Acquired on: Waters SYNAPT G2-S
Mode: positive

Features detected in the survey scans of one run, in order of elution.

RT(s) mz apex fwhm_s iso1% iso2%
38 334.3381 1.7e3 48 - -
71 663.4518 7.9e5 14 43 9
71 721.5044 2.2e5 14 45 11
71 327.0779 1.3e5 14 18 -
71 684.5530 8.5e4 17 - -
71 607.3892 7.1e4 14 - -
71 701.4068 6.9e4 14 47 -
71 573.4857 3.2e4 14 - -
71 680.4777 3.0e4 14 58 -
71 679.4729 1.4e4 21 - -
71 750.5196 1.4e4 21 - -
71 251.0467 1.3e4 22 - -
71 685.4335 1.3e4 24 - -
75 430.2427 2.2e5 17 - -
75 848.7664 2.1e5 17 50 -
75 601.5170 1.4e5 14 - -
75 575.5015 1.4e5 14 - -
75 846.7510 1.2e5 24 54 -
75 577.5166 1.2e5 17 - -
75 603.5321 1.1e5 24 - -
75 269.2261 4.7e4 12 - -
75 285.2211 1.7e4 12 - -
75 822.7497 1.1e4 17 - -
75 820.7355 1.1e4 21 54 -
75 551.4991 8.7e3 17 - -
75 145.1017 7.9e3 17 - -
75 301.2162 7.6e3 12 - -
75 536.1640 7.4e3 26 46 36
75 175.1486 7.2e3 17 - -
75 173.1329 6.6e3 12 - -
75 159.1171 5.8e3 17 - -
75 201.1640 5.8e3 12 - -
75 109.1018 5.3e3 22 - -
75 123.1174 5.2e3 22 - -
75 213.1639 5.0e3 12 - -
75 399.2481 4.8e3 17 - -
75 133.1015 4.8e3 17 - -
75 171.1171 4.5e3 17 - -
75 197.1324 4.4e3 26 - -
75 157.1015 4.1e3 17 - -
75 211.1481 4.1e3 12 - -
75 107.0861 4.0e3 17 - -
75 121.1017 4.0e3 17 - -
75 185.1330 3.9e3 17 - -
75 824.7608 3.9e3 17 - -
75 227.1801 3.8e3 12 - -
75 161.1327 3.4e3 22 - -
75 135.1173 3.0e3 17 - -
75 221.0834 1.7e3 22 - -
80 385.2729 4.7e5 14 24 -
80 119.0861 1.0e5 17 - -
80 567.3280 2.2e4 22 - -
80 547.3586 2.0e4 22 - -
80 590.4233 1.7e4 22 - -
80 316.3205 1.4e4 14 - -
80 479.2757 1.1e4 26 - -
80 317.2130 1.0e4 14 - -
80 556.4406 9.6e3 17 - -
80 533.3446 9.5e3 22 - -
80 512.4139 9.4e3 22 - -
80 133.0653 7.8e3 17 - -
80 577.3691 7.7e3 22 - -
80 105.0707 6.1e3 14 - -
80 135.0810 5.2e3 12 - -
80 118.0655 4.3e3 29 - -
80 239.1485 4.1e3 33 - -
80 131.0861 3.9e3 17 - -
80 357.0113 2.3e3 29 - -
80 375.2151 2.2e3 29 - -
84 665.4211 1.6e4 16 - -
84 679.4370 1.6e4 26 - -
84 819.5107 1.3e4 34 - -
84 614.4816 1.2e4 14 - -
84 621.3950 1.1e4 22 - -
84 165.0482 1.1e4 21 - -
84 839.5582 8.1e3 12 - -
84 133.0864 2.7e3 26 - -
84 327.1993 1.8e3 26 - -
84 177.1125 1.8e3 29 - -
89 489.3184 9.1e3 29 - -
92 133.0764 3.5e5 17 - -
92 795.5132 6.4e3 35 - -
96 577.5160 1.5e5 16 38 -
96 575.5007 8.4e4 16 40 -
96 573.4847 1.2e4 25 - -
101 806.5661 7.8e6 14 63 -
101 810.5955 1.7e6 14 42 23
101 804.5501 9.2e5 14 48 -
101 833.5843 8.3e5 18 - -
101 844.5216 2.1e5 26 46 -
101 828.5476 1.3e5 14 46 -
101 820.5218 9.8e4 14 42 -
101 796.5808 6.2e4 14 43 -
101 820.5802 5.9e4 18 - -
101 837.6119 5.3e4 14 49 21
101 818.5658 4.0e4 25 56 -
101 848.5526 3.7e4 23 - -
101 802.5343 3.2e4 18 - -
101 842.5028 1.7e4 30 - -
101 822.5930 1.4e4 30 - -
101 840.6336 1.2e4 23 - -
105 782.5659 5.0e6 14 47 -
105 758.5659 4.6e6 13 45 -
105 784.5798 2.9e6 14 - -
105 760.5794 1.9e6 13 36 8
105 786.5956 1.8e6 18 - -
105 780.5505 1.4e6 14 45 -
105 756.5503 6.0e5 13 44 -
105 764.5190 3.2e5 13 45 -
105 768.5498 2.8e5 22 42 27
105 766.5327 2.0e5 22 39 -
105 790.5345 1.6e5 18 47 -
105 792.5504 1.4e5 18 41 -
105 778.5342 1.1e5 14 48 -
105 623.5008 6.4e4 13 45 -
105 796.5224 6.1e4 18 45 -
105 794.5634 5.4e4 14 46 -
105 822.5360 4.2e4 18 - -
105 754.5347 4.0e4 13 46 -
105 798.5313 3.0e4 18 33 25
105 649.5156 2.9e4 18 47 -
105 838.5528 2.6e4 23 51 -
105 762.5032 2.1e4 13 - -
105 825.5581 1.3e4 18 34 -
105 794.5047 8.7e3 18 - -
105 844.6476 2.0e3 30 - -
110 496.3382 3.4e6 14 - -
110 184.0737 6.7e5 18 5 -
110 627.5320 3.5e5 18 42 17
110 732.5503 1.8e5 13 - -
110 740.5188 1.2e5 13 - -
110 599.5011 1.0e5 18 39 -
110 625.5156 1.0e5 18 44 -
110 744.5495 9.4e4 26 41 -
110 385.2727 6.8e4 18 24 -
110 601.5158 5.8e4 18 36 -
110 836.5391 4.8e4 14 49 -
110 791.5561 4.6e4 26 - -
110 812.5386 4.0e4 14 - -
110 814.5531 3.2e4 18 44 -
110 651.5308 3.0e4 18 42 -
110 816.5694 2.7e4 30 - -
110 464.2815 2.4e4 23 - -
110 125.0003 2.3e4 18 - -
110 808.5089 2.3e4 14 49 -
110 339.2888 2.2e4 18 - -
110 840.5686 2.1e4 13 - -
110 269.2260 2.0e4 26 - -
110 337.2731 1.8e4 23 - -
110 313.2731 1.7e4 23 - -
110 826.5896 1.2e4 18 - -
110 650.3971 1.0e4 23 - -
110 834.5312 9.8e3 18 - -
110 830.5096 8.8e3 26 - -
110 832.5145 4.8e3 23 - -
110 750.5037 3.3e3 21 - -
114 816.6199 5.8e3 12 - -
114 785.4962 3.1e3 17 - -
114 842.6348 2.1e3 54 - -
119 277.1042 1.3e4 16 - -
119 721.5024 9.1e3 38 47 -
119 217.1046 8.2e3 12 - -
119 261.1304 5.7e3 12 - -
119 395.1664 2.0e3 50 - -
119 323.1959 1.7e3 46 - -
122 473.2630 2.9e3 29 - -
122 514.2813 2.8e3 21 - -
122 430.2420 2.7e3 26 - -
122 122.0240 2.1e3 29 - -
122 849.7693 2.0e3 29 - -
131 136.0398 8.1e3 26 - -
131 153.0664 3.1e3 29 - -
131 149.0236 1.8e3 54 - -
131 726.2275 1.7e3 41 - -
135 688.1964 2.1e3 75 - -
135 836.2244 2.0e3 50 52 -
135 800.5301 1.8e3 33 - -
135 828.4911 1.7e3 55 - -
140 762.2147 2.8e3 92 - -
140 790.6208 1.8e3 42 - -
143 823.5276 2.7e3 46 - -
143 828.5112 2.4e3 24 - -
148 784.4859 4.5e3 29 - -
148 762.3901 1.7e3 63 - -
152 813.6801 8.6e3 33 53 -
152 103.9561 2.2e3 104 - -
152 356.0696 1.6e3 227 - -
155 725.2264 2.4e3 45 - -
160 787.6640 6.7e3 34 53 -
160 815.6930 4.9e3 41 - -
160 801.6789 2.0e3 29 49 -
164 464.2799 6.9e3 45 28 -
164 319.1145 5.5e3 36 - -
164 703.5712 4.4e3 29 45 -
164 707.1274 3.1e3 70 - -
164 580.3569 2.3e3 58 - -
164 594.3758 1.6e3 33 - -
169 779.1471 5.0e3 58 - -
169 780.1470 4.1e3 63 - -
169 150.0552 2.3e3 34 - -
172 169.1338 6.0e3 137 16 -
172 143.0307 2.0e3 25 - -
177 482.2841 2.4e3 87 - -
181 606.2929 7.0e3 50 33 21
181 209.1723 2.3e3 260 - -
184 568.3372 5.0e4 50 33 12
184 582.2928 6.5e3 45 43 28
184 705.1292 5.1e3 104 64 -
184 781.1457 3.7e3 75 56 22
184 751.2292 2.7e3 152 - -
184 708.1264 1.6e3 140 57 -
184 310.2005 1.6e3 251 - -
189 590.3187 2.9e3 45 - -
193 544.3373 5.5e4 50 29 -
193 546.3507 1.7e4 50 28 14
193 566.3189 3.1e3 41 45 -
193 550.3840 2.1e3 33 - -
198 520.3376 1.0e5 50 28 -
198 524.3687 8.5e4 38 27 5
198 558.2932 1.5e4 41 27 -
198 526.2902 1.2e4 46 33 -
198 542.3206 1.1e4 50 32 -
198 562.3241 1.0e4 34 30 15
198 560.3075 1.0e4 38 29 -
198 385.2725 6.9e3 41 29 -
198 540.2461 4.0e3 38 - -
198 504.3419 1.9e3 42 - -
198 584.3067 1.9e3 62 - -
198 131.0019 1.9e3 17 - -
201 522.3528 7.8e4 46 27 -
201 184.0733 2.7e4 58 7 -
201 502.2907 1.7e4 46 33 11
201 510.3537 4.2e3 38 30 -
201 226.1800 3.4e3 218 - -
201 362.2759 3.1e3 42 - -
201 528.3039 2.7e3 38 - -
201 506.3578 2.5e3 42 30 -
201 502.3274 2.2e3 50 - -
201 564.2455 2.0e3 38 - -
201 191.0223 1.7e3 17 - -
206 496.3382 3.7e5 38 23 4
206 534.2933 3.8e4 38 26 13
206 480.2759 3.6e4 116 31 10
206 518.3197 1.8e4 42 29 -
206 478.3274 8.2e3 38 32 -
206 104.1074 5.8e3 41 - -
206 337.2733 2.5e3 42 - -
206 508.3380 1.9e3 38 - -
210 494.3223 1.5e4 37 26 -
210 500.2783 3.1e3 58 - -
210 532.2780 2.3e3 29 28 -
210 803.2340 1.6e3 46 - -
213 341.0186 2.0e3 21 - -
213 497.3019 1.7e3 38 - -
218 478.2904 2.5e3 58 - -
218 726.2250 1.6e3 62 - -
222 627.5317 2.5e4 49 45 21
222 480.3066 7.0e3 37 26 -
222 482.3220 7.0e3 36 23 -
222 625.5157 6.8e3 46 39 -
222 836.5387 6.3e3 46 49 24
222 341.3023 1.7e3 70 - -
227 361.3646 2.6e3 182 - -
227 651.5313 2.3e3 45 50 -
227 468.3062 1.9e3 37 - -
227 726.2272 1.7e3 78 - -
230 268.1036 3.4e4 29 13 -
230 136.0621 2.9e4 29 6 -
230 799.2440 1.2e4 119 - -
230 436.2804 3.1e3 34 23 -
230 808.5063 2.3e3 32 66 -
230 514.5323 2.3e3 186 - -
230 458.4701 2.3e3 263 44 -
230 623.5022 1.9e3 42 50 -
230 603.5314 1.9e3 46 - -
230 492.2465 1.8e3 29 - -
235 333.3337 1.0e4 312 16 -
235 454.2911 8.6e3 37 29 -
235 599.5007 6.8e3 42 44 -
235 305.3026 5.5e3 295 - -
235 812.5392 4.1e3 54 69 23
235 114.0665 3.6e3 20 - -
235 313.2729 2.7e3 41 27 -
235 536.1577 2.7e3 32 - -
235 142.0865 2.5e3 29 - -
239 802.2432 4.0e3 123 - -
239 601.5149 2.9e3 53 47 -
242 208.1696 1.2e4 295 - -
242 302.1955 4.6e3 20 - -
242 267.0579 2.1e3 20 - -
242 305.0141 1.8e3 20 - -
242 594.2078 1.8e3 121 - -
242 113.0349 1.6e3 20 - -
247 230.2477 2.9e3 259 - -
247 320.9880 1.7e3 29 - -
247 326.3776 1.6e3 181 - -
251 284.3306 3.3e3 288 - -
251 575.5009 2.0e3 71 39 -
251 240.2684 1.7e3 259 - -
256 332.3305 4.2e4 295 - -
256 592.2078 7.4e3 119 30 -
256 576.2341 6.1e3 95 29 -
256 194.1539 4.4e3 182 - -
256 319.2413 3.5e3 116 25 -
256 209.1539 2.6e3 215 - -
256 116.1076 1.9e3 37 - -
259 462.2656 4.9e4 90 28 7
259 304.2992 2.2e4 308 - -
259 516.2968 1.9e4 95 32 8
259 498.2864 1.7e4 112 32 -
259 533.3234 1.3e4 95 35 10
259 554.2519 1.3e4 112 32 15
259 337.2518 7.4e3 99 30 6
259 538.2784 5.5e3 95 34 -
259 550.6261 2.1e3 231 58 -
259 782.5556 1.6e3 29 - -
264 209.1323 3.1e3 104 - -
264 663.4509 1.9e3 115 - -
264 486.5011 1.6e3 120 - -
271 137.0462 5.0e5 33 6 -
271 652.3345 3.4e3 20 43 -
271 725.2262 2.5e3 99 - -
276 119.0358 1.2e4 29 - -
276 110.0354 1.2e4 29 7 -
276 800.2450 9.1e3 115 82 -
276 235.0135 1.9e3 24 - -
276 212.9572 1.8e3 24 - -
276 120.0197 1.7e3 20 - -
279 159.0281 4.0e3 32 - -
279 803.2423 2.2e3 37 - -
284 175.0018 7.7e3 37 7 8
284 311.0390 4.9e3 29 - -
284 160.0761 4.5e3 25 - -
288 240.1016 3.9e4 24 18 -
293 685.2005 1.5e4 260 - -
296 260.1854 3.0e3 33 21 -
300 688.1965 2.9e3 81 30 -
300 446.0523 2.6e3 20 - -
300 499.0563 2.2e3 17 - -
300 341.0171 1.9e3 149 - -
300 415.0353 1.9e3 193 - -
300 340.0460 1.8e3 17 - -
300 448.0484 1.7e3 20 - -
305 758.2179 3.0e4 140 - -
305 759.2190 2.4e4 79 77 40
305 684.1999 2.4e4 272 - -
305 832.2366 2.0e4 173 85 70
305 338.0493 2.1e3 20 - -
305 501.0519 1.6e3 17 - -
308 377.1441 3.0e3 29 - -
321 316.2113 3.2e3 29 21 -
321 234.9629 2.8e3 24 - -
321 175.0023 2.3e3 32 - -
321 112.8963 2.3e3 62 - -
321 197.0070 1.6e3 24 - -
328 181.1700 2.1e3 255 - -
333 138.0554 3.4e3 20 - -
333 273.1670 1.8e3 81 - -
337 258.2788 1.9e3 225 - -
337 182.1906 1.9e3 77 - -
337 308.1851 1.7e3 99 - -
345 246.1698 7.7e3 29 17 -
345 721.5026 3.3e3 62 44 -
345 779.1474 2.0e3 77 - -
345 233.0791 1.6e3 77 - -
350 447.2479 2.3e3 32 - -
353 355.2623 1.7e4 32 24 4
353 373.2728 7.6e3 32 28 -
353 426.3200 3.8e3 32 37 -
353 431.2754 1.8e3 32 39 -
357 751.2290 2.2e3 65 - -
362 169.1339 3.5e3 86 14 -
365 385.2723 6.6e3 20 19 -
365 290.1591 3.6e3 25 - -
365 179.0354 3.0e3 25 - -
365 608.2347 2.1e3 21 - -
370 361.2726 2.6e4 17 24 -
370 570.2799 8.9e3 21 35 12
370 659.2554 7.8e3 17 27 25
370 546.2805 5.3e3 21 23 16
370 363.2867 5.2e3 17 16 -
370 643.2837 5.2e3 20 16 25
370 621.3006 5.1e3 20 32 -
370 269.2257 2.7e3 17 20 -
370 697.2117 2.5e3 17 - -
370 681.2387 2.4e3 29 - -
370 181.0331 1.6e3 29 - -
374 603.2906 7.8e3 24 32 20
374 337.2724 2.5e3 17 - -
378 583.3221 2.0e4 12 32 5
378 341.3043 1.1e4 15 17 7
378 801.2433 6.4e3 77 49 -
378 565.3115 5.8e3 15 16 -
378 639.2875 4.5e3 15 33 -
378 344.9990 4.3e3 37 - -
378 240.2321 3.4e3 37 - -
378 526.3116 3.2e3 15 - -
378 623.3127 2.4e3 37 - -
378 601.3325 1.7e3 15 - -
382 137.0463 7.0e5 20 5 -
